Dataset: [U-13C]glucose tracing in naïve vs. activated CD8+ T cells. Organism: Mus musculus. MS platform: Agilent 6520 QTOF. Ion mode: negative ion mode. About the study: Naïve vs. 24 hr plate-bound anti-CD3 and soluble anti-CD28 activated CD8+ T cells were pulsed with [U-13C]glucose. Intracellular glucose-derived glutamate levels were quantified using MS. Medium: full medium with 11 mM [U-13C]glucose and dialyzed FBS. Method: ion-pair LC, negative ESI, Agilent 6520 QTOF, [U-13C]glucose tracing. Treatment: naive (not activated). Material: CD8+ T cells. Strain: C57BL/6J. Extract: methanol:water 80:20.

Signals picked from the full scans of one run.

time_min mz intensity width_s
5.94 172.944 1.6e3 1
5.95 346.823 1.2e3 5
5.95 286.864 1.1e3 4
5.95 450.708 2.2e3 2
5.96 623.573 1.7e3 2
5.96 626.579 2.2e3 2
5.97 762.466 1.4e3 6
5.97 768.457 2.1e3 2
5.98 1024.285 3.5e3 6
5.98 883.381 3.0e3 6
5.98 672.528 1.6e3 6
5.98 732.485 3.3e3 6
5.98 880.383 2.2e3 6
5.98 1003.302 1.4e3 6
5.99 1027.281 1.9e3 6
5.99 879.385 1.5e3 6
5.99 1351.058 1.1e3 6
5.99 1084.243 2.0e3 6
5.99 906.367 1.3e3 6
5.99 1435.998 1.3e3 5
6.00 1144.199 2.5e3 6
6.00 999.300 2.3e3 6
6.00 939.342 2.2e3 6
6.00 675.524 2.1e3 6
6.00 653.549 1.7e3 5
6.00 709.501 1.4e3 5
6.00 882.381 3.2e3 6
6.00 908.364 3.2e3 6
6.00 940.341 2.9e3 6
6.00 1316.084 1.3e3 6
6.00 1207.158 1.2e3 6
6.00 1265.120 1.1e3 6
6.00 996.303 1.1e3 6
6.00 820.427 1.1e3 6
6.00 1034.280 3.2e3 6
6.00 508.642 3.0e3 3
6.00 1146.199 2.9e3 6
6.00 943.339 2.1e3 6
6.00 821.425 2.1e3 6
6.00 1202.161 1.9e3 6
6.00 1232.140 1.5e3 6
6.00 1143.203 1.4e3 5
6.00 1410.021 1.1e3 4
6.00 1384.039 1.1e3 6
6.01 1320.078 3.4e3 6
6.01 881.383 3.1e3 6
6.01 1090.239 2.4e3 6
6.01 707.502 2.1e3 6
6.01 1175.181 2.0e3 6
6.01 1117.219 1.8e3 6
6.01 973.320 1.8e3 6
6.01 1173.181 1.4e3 6
6.01 945.342 1.4e3 6
6.01 1436.998 1.3e3 5
6.01 1055.264 1.2e3 6
6.01 1290.102 1.1e3 5
6.01 588.585 2.8e3 6
6.01 941.340 2.8e3 6
6.01 592.582 2.6e3 6
6.01 1204.160 2.2e3 6
6.01 909.365 1.8e3 6
6.01 1378.039 1.7e3 6
6.01 1326.077 1.7e3 6
6.01 964.328 1.7e3 5
6.01 1115.220 1.6e3 6
6.01 1439.997 1.6e3 5
6.01 1262.118 1.6e3 6
6.01 938.345 1.5e3 6
6.01 1022.288 1.3e3 6
6.01 1293.099 1.2e3 6
6.01 1260.121 1.2e3 5
6.01 1497.955 1.1e3 6
6.02 390.716 3.1e3 6
6.02 942.340 3.0e3 6
6.02 1324.075 2.8e3 6
6.02 916.359 2.7e3 6
6.02 274.795 2.6e3 7
6.02 976.321 2.6e3 6
6.02 614.567 2.5e3 6
6.02 848.406 2.5e3 6
6.02 857.404 2.0e3 6
6.02 1002.299 1.8e3 6
6.02 915.364 1.7e3 6
6.02 708.501 1.6e3 6
6.02 770.468 1.5e3 6
6.02 1142.202 1.5e3 6
6.02 705.504 1.4e3 6
6.02 1376.042 1.2e3 5
6.02 1231.136 1.2e3 5
6.02 1266.123 1.1e3 6
6.02 651.542 3.3e3 6
6.02 822.423 3.0e3 6
6.02 884.380 2.8e3 6
6.02 332.755 2.5e3 6
6.02 1380.037 2.1e3 6
6.02 706.502 1.9e3 6
6.02 1056.262 1.7e3 6
6.02 645.545 1.6e3 6
6.02 1235.139 1.5e3 6
6.02 1172.184 1.1e3 6
6.02 887.386 1.1e3 6
6.02 1322.077 3.3e3 6
6.02 911.361 3.0e3 6
6.02 1318.083 2.7e3 6
6.02 214.838 2.7e3 6
6.02 739.483 2.7e3 6
6.02 763.464 2.6e3 6
6.02 1148.197 2.6e3 6
6.02 1147.199 1.9e3 6
6.02 1437.998 1.8e3 5
6.02 1089.237 1.7e3 6
6.02 788.449 1.5e3 6
6.02 1208.162 1.2e3 6
6.02 1261.121 1.1e3 6
6.03 646.545 3.3e3 6
6.03 913.360 2.9e3 6
6.03 1000.300 2.6e3 6
6.03 998.301 2.3e3 6
6.03 1057.262 2.3e3 6
6.03 733.485 1.8e3 6
6.03 1085.240 1.7e3 6
6.03 1150.201 1.6e3 6
6.03 1177.178 1.3e3 6
6.03 1291.098 1.2e3 6
6.03 1352.059 1.1e3 5
6.03 684.533 2.9e3 7
6.03 944.341 1.8e3 6
6.03 587.585 1.8e3 5
6.03 828.425 1.5e3 6
6.03 1114.222 1.4e3 6
6.03 1263.117 1.3e3 6
6.03 1379.038 1.3e3 5
6.04 768.462 2.7e3 6
6.04 860.411 2.1e3 6
6.04 997.304 1.8e3 6
6.04 1382.038 1.6e3 6
6.04 886.384 1.5e3 6
6.04 1092.241 1.4e3 6
6.04 975.323 1.3e3 5
6.04 156.878 1.2e3 7
6.04 742.485 2.3e3 6
6.04 450.703 2.3e3 6
6.04 623.565 2.2e3 5
6.04 653.552 2.0e3 1
6.04 593.584 1.9e3 6
6.04 918.366 1.8e3 6
6.04 1328.084 1.1e3 6
6.04 802.452 3.2e3 7
6.04 630.588 3.2e3 6
6.04 626.579 3.2e3 4
6.04 338.791 3.0e3 7
6.04 799.445 1.9e3 6
6.04 808.464 1.7e3 2
6.04 829.430 1.6e3 2
6.04 625.573 1.5e3 6
6.04 595.593 1.3e3 6
6.04 683.531 1.3e3 6
6.04 771.471 1.2e3 6
6.05 572.629 3.5e3 2
6.05 456.707 3.3e3 7
6.05 978.333 2.2e3 6
6.05 862.422 2.2e3 6
6.05 392.752 2.2e3 7
6.05 690.544 2.2e3 2
6.05 1038.298 1.8e3 6
6.05 744.498 1.7e3 7
6.05 398.747 1.7e3 2
6.05 980.344 1.5e3 6
6.05 1040.301 1.4e3 2
6.05 340.786 1.3e3 3
6.05 866.427 1.1e3 3
6.05 464.732 2.9e3 1
6.05 460.737 2.1e3 1
6.05 282.824 1.6e3 2
6.06 290.856 3.5e3 1
6.06 414.805 3.5e3 1
6.06 472.764 3.5e3 1
6.06 412.808 2.8e3 1
6.06 588.681 2.6e3 1
6.06 172.941 2.3e3 3
6.06 160.915 2.0e3 2
6.06 402.780 2.0e3 1
6.06 222.869 1.9e3 2
6.06 416.803 1.7e3 1
6.06 162.913 1.5e3 2
6.06 956.983 1.1e3 2
6.06 548.783 3.2e3 1
6.06 608.737 3.2e3 1
6.06 616.770 3.1e3 1
6.06 480.794 3.0e3 1
6.06 540.750 3.0e3 1
6.06 666.695 2.9e3 1
6.06 734.684 2.1e3 1
6.06 620.763 1.9e3 1
6.06 300.885 1.7e3 1
6.06 358.843 1.6e3 1
6.06 426.829 1.4e3 1
6.06 232.898 1.1e3 1
6.06 754.741 3.0e3 1
6.06 684.758 2.9e3 1
